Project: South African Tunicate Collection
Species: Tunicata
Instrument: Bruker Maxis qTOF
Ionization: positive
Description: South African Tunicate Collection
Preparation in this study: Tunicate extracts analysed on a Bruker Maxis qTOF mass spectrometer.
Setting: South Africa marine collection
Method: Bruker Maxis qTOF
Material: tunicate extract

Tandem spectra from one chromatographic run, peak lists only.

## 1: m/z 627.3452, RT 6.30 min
277.112 (4), 311.177 (5), 315.162 (7), 317.136 (8), 317.176 (4), 318.237 (4), 319.163 (5), 320.195 (4), 332.847 (5), 332.895 (5), 333.167 (100), 334.171 (21), 335.151 (5), 335.181 (9), 337.102 (22), 337.139 (8), 338.104 (8), 355.171 (7)

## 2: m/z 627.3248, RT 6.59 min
277.115 (6), 317.172 (10), 328.193 (6), 331.151 (7), 333.168 (78), 334.170 (33), 335.183 (20), 337.105 (100), 337.227 (5), 338.110 (15), 339.110 (7), 340.155 (6), 340.182 (5), 351.161 (9), 376.198 (6), 517.063 (5), 583.347 (6), 627.322 (12)

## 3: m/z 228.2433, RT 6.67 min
105.036 (9), 109.101 (5), 151.039 (26), 191.178 (5), 209.159 (5), 211.206 (5), 215.083 (6), 216.087 (6), 228.244 (100)

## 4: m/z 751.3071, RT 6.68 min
136.066 (4), 185.079 (4), 337.104 (18), 437.194 (100), 437.775 (3), 438.197 (35), 439.196 (5), 440.202 (4)

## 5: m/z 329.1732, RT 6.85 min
105.033 (14), 149.060 (100), 161.062 (12), 189.160 (7), 203.116 (5), 267.191 (5), 268.270 (5), 299.129 (6), 313.221 (7), 327.135 (9), 327.185 (7), 327.338 (5), 329.170 (7)

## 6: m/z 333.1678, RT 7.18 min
105.035 (11), 125.060 (8), 137.088 (8), 146.017 (8), 148.120 (8), 149.060 (68), 149.092 (8), 174.066 (8), 176.109 (9), 181.117 (7), 217.120 (8), 276.095 (8), 283.138 (13), 284.296 (11), 316.234 (8), 331.184 (17), 331.231 (12), 333.168 (100)

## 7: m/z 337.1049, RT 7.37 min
105.072 (3), 161.095 (5), 165.056 (2), 194.124 (3), 215.124 (3), 221.117 (6), 248.125 (3), 293.180 (2), 314.145 (3), 317.173 (3), 317.216 (2), 318.283 (3), 319.265 (3), 320.306 (2), 335.181 (3), 335.257 (3), 335.299 (3), 337.105 (100)

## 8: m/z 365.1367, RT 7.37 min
95.086 (3), 115.088 (4), 183.109 (3), 253.074 (3), 264.145 (3), 317.186 (3), 349.192 (3), 349.236 (2), 349.270 (5), 352.860 (4), 363.161 (3), 363.196 (3), 363.321 (3), 365.137 (100)

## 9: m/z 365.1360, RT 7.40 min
113.101 (3), 175.053 (4), 190.075 (4), 243.099 (2), 307.095 (2), 345.248 (4), 348.328 (3), 362.314 (4), 363.211 (3), 363.242 (4), 365.136 (100)

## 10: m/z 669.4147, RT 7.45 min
141.061 (9), 164.081 (6), 184.076 (9), 235.167 (13), 266.251 (6), 337.106 (8), 357.230 (9), 359.255 (12), 365.142 (20), 366.140 (10), 382.053 (8), 407.222 (9), 413.261 (7), 439.211 (6), 551.814 (8), 595.253 (7), 666.437 (9), 669.417 (100)

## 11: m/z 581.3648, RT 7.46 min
184.072 (9), 235.174 (8), 253.210 (6), 254.148 (6), 269.261 (7), 316.125 (6), 332.140 (6), 335.101 (8), 337.108 (7), 338.692 (8), 345.232 (6), 346.219 (8), 351.196 (9), 353.221 (6), 365.133 (15), 369.145 (8), 380.232 (9), 581.362 (100)

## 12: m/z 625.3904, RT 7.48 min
233.158 (4), 235.172 (6), 236.179 (4), 292.127 (4), 307.219 (4), 311.178 (5), 317.208 (5), 329.172 (7), 329.204 (6), 333.169 (4), 333.198 (5), 337.104 (8), 365.135 (18), 365.169 (7), 366.138 (6), 543.321 (4), 622.426 (6), 625.392 (100)

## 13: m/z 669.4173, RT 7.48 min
184.077 (6), 226.255 (4), 311.190 (3), 337.108 (6), 338.103 (3), 365.134 (12), 368.168 (4), 377.174 (4), 393.202 (4), 407.180 (4), 413.272 (5), 461.127 (3), 497.239 (3), 545.386 (4), 648.395 (4), 652.227 (3), 665.448 (4), 669.419 (100)

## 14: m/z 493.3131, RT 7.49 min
78.052 (6), 150.070 (6), 184.073 (54), 223.098 (6), 235.169 (36), 236.177 (8), 249.185 (7), 257.150 (9), 269.213 (10), 275.160 (8), 281.244 (10), 282.244 (11), 285.200 (5), 299.163 (6), 381.197 (9), 392.719 (5), 461.249 (6), 493.313 (100)

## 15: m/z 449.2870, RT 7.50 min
111.038 (7), 136.063 (11), 171.106 (6), 187.114 (8), 211.169 (10), 214.214 (6), 217.157 (10), 236.171 (9), 249.188 (10), 251.147 (6), 365.269 (8), 419.182 (7), 446.197 (6), 446.739 (8), 447.240 (7), 447.271 (10), 447.310 (9), 449.288 (100)

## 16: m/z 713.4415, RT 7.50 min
184.075 (10), 235.168 (6), 277.021 (8), 279.208 (8), 314.243 (7), 337.102 (11), 365.139 (6), 366.142 (10), 373.189 (5), 373.230 (6), 407.179 (6), 418.250 (9), 419.217 (5), 590.879 (8), 595.311 (8), 713.444 (100)

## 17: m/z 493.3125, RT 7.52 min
104.107 (3), 111.041 (3), 125.003 (3), 167.046 (2), 171.061 (3), 184.073 (23), 235.171 (5), 257.153 (3), 281.243 (5), 291.128 (2), 299.162 (9), 321.192 (3), 353.226 (3), 393.220 (3), 478.339 (3), 488.351 (2), 491.294 (2), 493.312 (100)

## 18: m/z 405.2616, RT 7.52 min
105.031 (4), 136.063 (6), 141.094 (5), 155.106 (7), 162.109 (6), 179.111 (4), 201.128 (9), 207.237 (5), 209.160 (6), 211.171 (16), 212.167 (4), 225.124 (5), 244.103 (4), 361.178 (5), 361.271 (5), 388.153 (7), 403.261 (4), 405.260 (100)

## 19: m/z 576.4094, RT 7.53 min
138.094 (5), 233.188 (8), 253.232 (5), 277.191 (5), 299.162 (100), 299.293 (5), 300.164 (33), 301.145 (6), 303.153 (8), 303.228 (8), 317.179 (6), 319.151 (6), 337.109 (14), 365.136 (14), 447.263 (7), 559.383 (14), 560.389 (7), 576.410 (37)

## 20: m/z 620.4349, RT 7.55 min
99.101 (22), 150.100 (23), 184.073 (68), 233.194 (28), 257.146 (22), 277.173 (29), 277.212 (32), 333.171 (28), 337.108 (30), 338.105 (29), 345.143 (22), 365.135 (97), 366.143 (43), 395.012 (22), 519.401 (30), 603.404 (26), 604.414 (42), 620.439 (100)

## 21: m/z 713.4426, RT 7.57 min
337.115 (5), 345.162 (7), 365.135 (10), 366.130 (13), 369.299 (5), 499.547 (7), 575.510 (7), 713.444 (100)

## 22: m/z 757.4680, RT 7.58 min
184.076 (9), 184.102 (4), 233.190 (4), 361.245 (7), 362.237 (5), 365.137 (7), 366.139 (7), 371.167 (3), 373.195 (5), 437.763 (5), 747.524 (5), 753.527 (3), 754.508 (5), 757.471 (100)

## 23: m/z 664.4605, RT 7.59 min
121.069 (10), 133.089 (9), 221.142 (11), 233.190 (8), 243.121 (9), 266.256 (19), 277.110 (14), 277.218 (21), 330.139 (10), 337.106 (13), 347.163 (10), 351.225 (10), 359.234 (7), 365.135 (28), 366.141 (8), 419.186 (11), 647.440 (25), 664.461 (100)

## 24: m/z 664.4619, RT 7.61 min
121.066 (10), 147.081 (16), 149.097 (10), 165.088 (18), 184.070 (13), 233.193 (17), 234.189 (17), 277.221 (10), 278.222 (13), 311.146 (9), 337.108 (9), 349.241 (11), 366.133 (14), 603.454 (10), 647.439 (23), 648.433 (10), 661.439 (15), 664.462 (100)

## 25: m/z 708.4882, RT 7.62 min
165.099 (6), 233.189 (5), 322.266 (8), 337.107 (5), 365.136 (100), 366.140 (33), 366.190 (4), 367.146 (5), 413.271 (5), 419.281 (6), 468.825 (8), 647.422 (8), 664.406 (4), 706.532 (10), 708.481 (18)

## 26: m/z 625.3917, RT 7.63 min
163.113 (1), 184.070 (2), 184.107 (1), 186.084 (2), 230.122 (2), 243.123 (2), 271.150 (1), 317.200 (1), 333.161 (2), 337.105 (1), 349.272 (1), 365.134 (2), 366.143 (1), 466.529 (1), 513.259 (1), 554.294 (2), 623.430 (1), 625.392 (100)

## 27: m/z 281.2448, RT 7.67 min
121.031 (5), 121.087 (4), 149.024 (100), 149.131 (3), 150.025 (20), 151.029 (4), 161.133 (5), 168.029 (4), 222.985 (3), 223.095 (4), 234.225 (3), 235.165 (4), 235.206 (4), 256.146 (3), 261.148 (5), 263.238 (6), 279.191 (4), 279.231 (11)

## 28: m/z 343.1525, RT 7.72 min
102.141 (3), 105.034 (36), 106.039 (8), 137.093 (4), 163.076 (100), 164.078 (14), 219.787 (3), 265.035 (3), 301.143 (14), 305.207 (4), 307.181 (4), 341.202 (4)

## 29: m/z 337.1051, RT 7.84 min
63.984 (4), 130.055 (4), 137.092 (3), 167.138 (3), 182.083 (4), 195.073 (4), 263.235 (3), 293.175 (3), 308.206 (4), 317.216 (6), 321.249 (5), 324.251 (4), 335.125 (66), 335.178 (5), 335.252 (6), 335.294 (3), 337.106 (100)

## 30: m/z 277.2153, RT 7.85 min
121.028 (5), 147.122 (3), 149.025 (100), 150.029 (15), 162.104 (3), 163.146 (5), 167.036 (6), 182.157 (3), 203.107 (5), 205.088 (6), 219.200 (5), 235.167 (3), 259.183 (3), 261.254 (6), 264.197 (3), 275.160 (4), 275.193 (6), 277.217 (9)

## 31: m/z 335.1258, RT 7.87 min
135.079 (4), 150.068 (6), 165.093 (5), 181.059 (5), 185.090 (6), 203.099 (4), 221.995 (5), 259.125 (4), 263.239 (7), 283.173 (5), 293.167 (7), 315.187 (3), 318.188 (4), 332.335 (4), 333.168 (30), 333.242 (3), 335.127 (100)

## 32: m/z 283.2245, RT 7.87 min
109.102 (9), 110.107 (6), 111.118 (6), 119.030 (6), 147.120 (11), 150.027 (16), 151.029 (9), 219.218 (7), 243.172 (7), 247.239 (9), 249.122 (6), 261.180 (6), 263.237 (9), 266.228 (6), 267.226 (7), 281.216 (6), 281.262 (7), 283.225 (100)

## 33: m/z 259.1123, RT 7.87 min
99.041 (5), 105.034 (27), 106.037 (7), 117.070 (4), 127.040 (10), 152.063 (12), 153.023 (4), 153.068 (24), 181.066 (46), 183.101 (5), 225.090 (4), 234.130 (4), 240.191 (4), 246.183 (4), 257.143 (4), 257.193 (5), 257.246 (6), 259.113 (100)

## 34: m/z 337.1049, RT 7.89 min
121.104 (4), 133.005 (6), 168.078 (5), 181.073 (5), 201.114 (5), 221.109 (5), 232.087 (6), 242.162 (5), 279.157 (6), 293.170 (11), 294.190 (8), 299.192 (7), 315.179 (4), 317.248 (6), 319.220 (4), 335.125 (21), 335.268 (4), 337.105 (100)

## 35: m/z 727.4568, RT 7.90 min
184.076 (26), 317.158 (6), 337.110 (15), 365.129 (5), 413.272 (5), 415.219 (6), 416.217 (5), 419.190 (8), 419.203 (7), 461.229 (5), 596.243 (7), 629.267 (5), 724.496 (9), 725.476 (5), 727.460 (100)

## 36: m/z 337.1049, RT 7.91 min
139.026 (5), 161.091 (4), 165.094 (4), 205.098 (6), 205.161 (4), 233.079 (3), 275.091 (3), 293.172 (3), 294.149 (5), 294.215 (4), 308.140 (5), 319.265 (7), 325.254 (5), 329.908 (5), 335.123 (9), 335.184 (7), 335.221 (6), 337.105 (100)

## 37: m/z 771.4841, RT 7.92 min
124.998 (4), 166.135 (5), 184.075 (10), 301.143 (3), 302.153 (4), 333.159 (4), 482.277 (3), 487.344 (5), 491.234 (3), 493.295 (5), 494.264 (3), 497.225 (3), 530.354 (7), 698.905 (5), 767.524 (5), 771.485 (100)

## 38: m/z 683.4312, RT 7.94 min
184.075 (3), 243.118 (3), 301.151 (4), 302.144 (5), 331.174 (3), 366.140 (3), 403.207 (3), 404.281 (3), 405.224 (4), 407.247 (2), 407.297 (3), 409.256 (3), 420.768 (3), 443.242 (2), 597.318 (3), 679.485 (4), 681.179 (3), 683.433 (100)

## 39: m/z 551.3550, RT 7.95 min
104.111 (5), 114.062 (5), 128.899 (5), 209.188 (8), 212.017 (4), 273.201 (4), 274.162 (6), 275.195 (5), 283.230 (5), 301.140 (14), 302.142 (6), 329.666 (5), 345.196 (5), 412.743 (6), 414.241 (5), 419.940 (5), 465.254 (5), 551.355 (100)

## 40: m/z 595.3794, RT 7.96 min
184.072 (6), 186.085 (3), 283.226 (6), 284.230 (4), 301.143 (10), 302.139 (3), 315.188 (2), 315.219 (3), 319.228 (3), 320.257 (2), 333.166 (4), 334.169 (3), 337.105 (7), 454.749 (2), 509.269 (5), 520.630 (3), 553.371 (3), 595.382 (100)

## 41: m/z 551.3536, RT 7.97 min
135.081 (3), 173.047 (3), 184.077 (5), 244.106 (3), 275.198 (4), 281.104 (3), 283.222 (8), 287.141 (3), 301.141 (6), 303.147 (3), 341.216 (3), 397.201 (3), 443.793 (3), 457.892 (3), 465.247 (5), 517.562 (3), 548.348 (3), 551.356 (100)

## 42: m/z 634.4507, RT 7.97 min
184.073 (87), 185.090 (14), 227.199 (21), 283.221 (20), 291.225 (18), 301.142 (24), 335.261 (31), 337.098 (29), 358.008 (13), 360.213 (21), 365.136 (18), 373.230 (16), 429.741 (14), 498.352 (14), 617.424 (25), 618.433 (35), 631.430 (22), 634.453 (100)

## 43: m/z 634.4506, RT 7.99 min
133.088 (17), 184.073 (70), 227.211 (12), 242.245 (13), 247.207 (12), 301.136 (14), 337.106 (17), 351.200 (13), 357.167 (12), 365.140 (12), 367.149 (12), 617.425 (23), 617.481 (11), 618.432 (16), 619.439 (14), 631.443 (21), 632.449 (18), 634.450 (100)

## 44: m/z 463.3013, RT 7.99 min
111.044 (8), 122.098 (6), 168.111 (6), 186.094 (7), 209.190 (27), 231.172 (14), 239.197 (6), 251.198 (5), 253.149 (6), 257.141 (11), 297.202 (5), 317.206 (6), 330.139 (7), 389.208 (6), 399.277 (8), 432.214 (7), 461.322 (7), 463.303 (100)

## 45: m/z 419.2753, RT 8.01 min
107.087 (4), 111.084 (4), 139.075 (5), 142.069 (4), 155.073 (4), 161.093 (4), 165.037 (4), 167.142 (3), 191.183 (4), 209.190 (100), 210.193 (31), 211.170 (4), 211.193 (8), 219.106 (4), 247.167 (5), 401.265 (3), 416.767 (4), 419.276 (84)

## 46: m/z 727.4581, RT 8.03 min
178.114 (2), 184.071 (3), 307.072 (2), 337.101 (3), 338.103 (1), 375.255 (2), 385.153 (2), 391.190 (1), 417.311 (2), 602.245 (2), 654.114 (2), 723.515 (4), 724.093 (1), 724.506 (1), 725.431 (1), 725.491 (1), 727.458 (100)

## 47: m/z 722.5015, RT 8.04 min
133.088 (15), 165.090 (18), 177.114 (8), 184.069 (11), 233.133 (14), 292.236 (11), 337.097 (17), 353.237 (14), 365.149 (13), 429.215 (10), 493.710 (12), 705.479 (23), 706.480 (10), 722.503 (100)

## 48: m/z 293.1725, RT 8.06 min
108.080 (14), 122.093 (10), 126.089 (14), 154.122 (8), 175.141 (8), 184.187 (8), 219.139 (8), 232.178 (10), 234.219 (8), 248.240 (9), 250.215 (10), 274.251 (10), 277.217 (13), 277.250 (13), 279.173 (7), 291.195 (9), 291.227 (50), 293.172 (100)

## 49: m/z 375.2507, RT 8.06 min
147.040 (6), 165.131 (6), 167.113 (5), 169.160 (6), 184.072 (11), 202.998 (6), 209.189 (10), 210.020 (6), 270.169 (6), 279.323 (6), 329.204 (8), 335.186 (6), 353.716 (6), 355.141 (6), 372.720 (5), 373.232 (8), 373.319 (12), 375.251 (100)

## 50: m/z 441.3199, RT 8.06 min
121.067 (6), 133.084 (4), 139.014 (4), 145.938 (4), 209.190 (11), 231.173 (100), 232.175 (22), 233.820 (4), 248.131 (5), 249.181 (16), 272.984 (4), 291.231 (5), 313.187 (4), 315.178 (22), 316.181 (12), 369.691 (3), 375.245 (5), 441.317 (7)

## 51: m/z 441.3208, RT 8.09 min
121.068 (5), 133.085 (9), 171.100 (6), 206.065 (4), 209.189 (13), 219.171 (5), 221.181 (6), 231.173 (100), 232.173 (26), 235.163 (12), 235.203 (6), 249.182 (11), 260.178 (5), 315.180 (15), 346.252 (5), 423.303 (6), 428.762 (4), 439.257 (7)

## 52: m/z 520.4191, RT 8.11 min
181.048 (7), 184.073 (12), 209.188 (13), 246.173 (8), 267.196 (7), 306.675 (8), 309.181 (9), 309.246 (8), 309.277 (20), 310.285 (12), 310.325 (7), 311.280 (6), 313.215 (8), 315.197 (9), 331.190 (7), 406.233 (7), 489.494 (6), 520.421 (100)

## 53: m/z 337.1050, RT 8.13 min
109.098 (7), 121.004 (5), 156.131 (6), 163.146 (6), 208.092 (4), 221.115 (6), 269.153 (6), 293.175 (8), 311.153 (5), 319.237 (4), 320.282 (4), 321.277 (7), 334.235 (10), 335.190 (15), 337.105 (100)

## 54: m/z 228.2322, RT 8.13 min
149.139 (6), 151.156 (7), 156.084 (7), 191.185 (8), 205.024 (7), 210.149 (5), 225.198 (6), 226.076 (8), 226.186 (5), 228.233 (100)

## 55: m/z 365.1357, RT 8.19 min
53.892 (10), 128.060 (9), 157.085 (8), 171.092 (6), 173.136 (7), 293.146 (7), 323.197 (6), 356.279 (5), 362.235 (6), 363.160 (9), 363.218 (9), 363.246 (8), 365.137 (100)

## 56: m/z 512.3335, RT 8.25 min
106.049 (11), 209.191 (8), 223.206 (100), 224.210 (26), 287.175 (7), 289.207 (10), 291.178 (8), 293.178 (25), 293.242 (10), 301.142 (14), 327.332 (12), 407.288 (17), 425.307 (30), 426.306 (28), 465.787 (8), 495.385 (8), 510.299 (11), 512.333 (20)

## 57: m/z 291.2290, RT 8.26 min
119.085 (43), 123.120 (21), 149.026 (32), 161.136 (22), 163.071 (26), 175.112 (25), 178.156 (23), 234.036 (25), 235.129 (24), 248.238 (38), 251.741 (22), 267.186 (27), 268.700 (23), 275.167 (22), 276.272 (54), 289.220 (33), 289.249 (44), 291.227 (100)

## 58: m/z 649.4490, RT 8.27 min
146.982 (5), 184.071 (11), 185.076 (4), 223.208 (4), 309.271 (7), 333.170 (4), 337.103 (26), 338.107 (11), 340.265 (5), 349.230 (5), 365.135 (7), 365.218 (4), 366.137 (4), 377.279 (5), 397.227 (4), 419.273 (4), 634.435 (4), 649.448 (100)

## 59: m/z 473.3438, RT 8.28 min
111.958 (8), 165.092 (7), 187.117 (8), 211.022 (8), 223.208 (11), 224.211 (8), 234.225 (8), 235.151 (7), 241.198 (7), 245.187 (6), 246.190 (7), 249.174 (6), 251.122 (8), 254.243 (12), 285.283 (7), 335.717 (8), 356.155 (8), 473.343 (100)

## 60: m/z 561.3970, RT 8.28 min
139.150 (7), 184.073 (9), 199.102 (7), 223.210 (12), 233.159 (8), 264.207 (8), 297.239 (8), 304.100 (8), 329.345 (8), 337.107 (32), 338.106 (10), 338.209 (9), 339.230 (9), 343.715 (8), 349.171 (11), 543.375 (11), 558.411 (13), 561.394 (100)

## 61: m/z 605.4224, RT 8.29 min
158.095 (6), 243.172 (6), 279.094 (7), 297.236 (8), 307.219 (7), 309.171 (6), 309.279 (6), 311.249 (7), 317.250 (7), 321.236 (6), 323.258 (13), 324.265 (6), 333.171 (7), 334.172 (8), 337.105 (17), 423.673 (6), 603.818 (6), 605.424 (100)

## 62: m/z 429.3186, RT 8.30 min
135.119 (7), 137.093 (8), 142.954 (6), 149.063 (7), 181.024 (6), 184.073 (7), 209.190 (17), 213.122 (6), 223.206 (29), 224.209 (7), 243.147 (6), 306.258 (6), 336.756 (6), 371.265 (6), 402.279 (7), 420.233 (6), 427.339 (12), 429.319 (100)

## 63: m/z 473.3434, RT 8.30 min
101.019 (7), 209.196 (5), 225.077 (6), 229.058 (8), 245.185 (17), 249.182 (7), 251.197 (12), 253.213 (6), 254.246 (11), 265.187 (7), 266.229 (6), 268.273 (8), 295.170 (7), 323.142 (7), 346.225 (7), 418.319 (8), 459.319 (7), 473.345 (100)

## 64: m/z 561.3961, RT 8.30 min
220.182 (4), 281.252 (5), 284.184 (4), 293.035 (3), 298.245 (3), 301.136 (3), 301.172 (6), 301.242 (4), 309.277 (6), 313.142 (4), 321.244 (4), 322.246 (4), 323.258 (9), 324.259 (3), 337.109 (5), 339.228 (3), 559.274 (4), 561.397 (100)

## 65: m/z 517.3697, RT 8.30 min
97.102 (7), 135.028 (7), 223.205 (17), 257.156 (8), 265.106 (11), 273.181 (8), 293.174 (10), 293.209 (9), 293.254 (10), 297.242 (24), 305.204 (7), 309.242 (10), 309.273 (22), 311.283 (11), 317.179 (7), 388.796 (7), 479.274 (8), 517.369 (100)

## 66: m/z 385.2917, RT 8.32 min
97.062 (4), 109.063 (5), 153.062 (5), 181.051 (8), 192.032 (6), 199.069 (4), 219.052 (5), 224.208 (10), 260.188 (6), 281.180 (5), 303.107 (5), 353.189 (8), 369.212 (7), 383.203 (4), 385.292 (100)

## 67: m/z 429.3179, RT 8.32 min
156.987 (6), 157.973 (7), 195.092 (4), 198.009 (6), 207.174 (8), 209.191 (24), 210.193 (9), 223.207 (43), 224.208 (6), 225.120 (4), 324.279 (6), 324.332 (5), 347.314 (10), 387.220 (4), 427.204 (7), 427.287 (7), 429.319 (100)

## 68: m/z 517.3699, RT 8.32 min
114.138 (4), 173.086 (4), 191.071 (4), 191.812 (4), 223.204 (5), 233.078 (4), 233.191 (6), 293.179 (6), 293.246 (9), 294.251 (4), 295.228 (5), 297.241 (64), 298.245 (5), 299.199 (4), 309.273 (11), 447.067 (6), 515.266 (5), 517.372 (100)

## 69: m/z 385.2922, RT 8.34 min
95.086 (7), 179.191 (6), 181.050 (14), 182.052 (8), 198.112 (6), 233.182 (6), 244.218 (6), 251.154 (6), 269.698 (7), 274.050 (6), 277.223 (6), 343.192 (10), 355.251 (6), 363.808 (6), 370.785 (6), 383.232 (8), 383.294 (7), 385.293 (100)

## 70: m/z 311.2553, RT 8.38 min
122.100 (8), 185.098 (8), 209.118 (22), 237.112 (28), 238.116 (11), 251.119 (9), 255.127 (17), 288.200 (9), 290.217 (11), 291.266 (10), 293.176 (11), 293.239 (8), 294.262 (8), 301.214 (8), 309.136 (11), 309.205 (25), 309.274 (32), 311.256 (100)

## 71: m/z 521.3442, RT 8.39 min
104.104 (11), 125.002 (6), 168.101 (6), 184.072 (11), 200.104 (11), 223.207 (14), 239.198 (14), 279.090 (7), 297.238 (80), 298.246 (10), 299.199 (19), 301.146 (12), 301.175 (12), 302.185 (7), 352.251 (7), 496.085 (8), 518.376 (7), 521.341 (100)

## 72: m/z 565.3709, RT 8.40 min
105.039 (8), 113.059 (9), 134.950 (9), 249.225 (8), 252.915 (8), 291.192 (8), 293.210 (9), 297.239 (20), 299.253 (11), 301.142 (9), 303.188 (9), 342.271 (9), 343.180 (8), 347.211 (10), 562.378 (9), 563.367 (8), 563.408 (8), 565.374 (100)

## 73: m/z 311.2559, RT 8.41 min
111.041 (5), 113.966 (6), 149.052 (6), 153.051 (15), 181.054 (7), 209.119 (17), 210.122 (9), 223.207 (5), 225.162 (5), 237.115 (28), 255.123 (14), 256.128 (7), 266.148 (5), 308.303 (6), 309.204 (10), 309.244 (11), 309.280 (15), 311.256 (100)

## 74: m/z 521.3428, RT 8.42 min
297.239 (100), 298.243 (23), 301.140 (5), 405.203 (3), 418.310 (3), 519.841 (4), 521.343 (30)
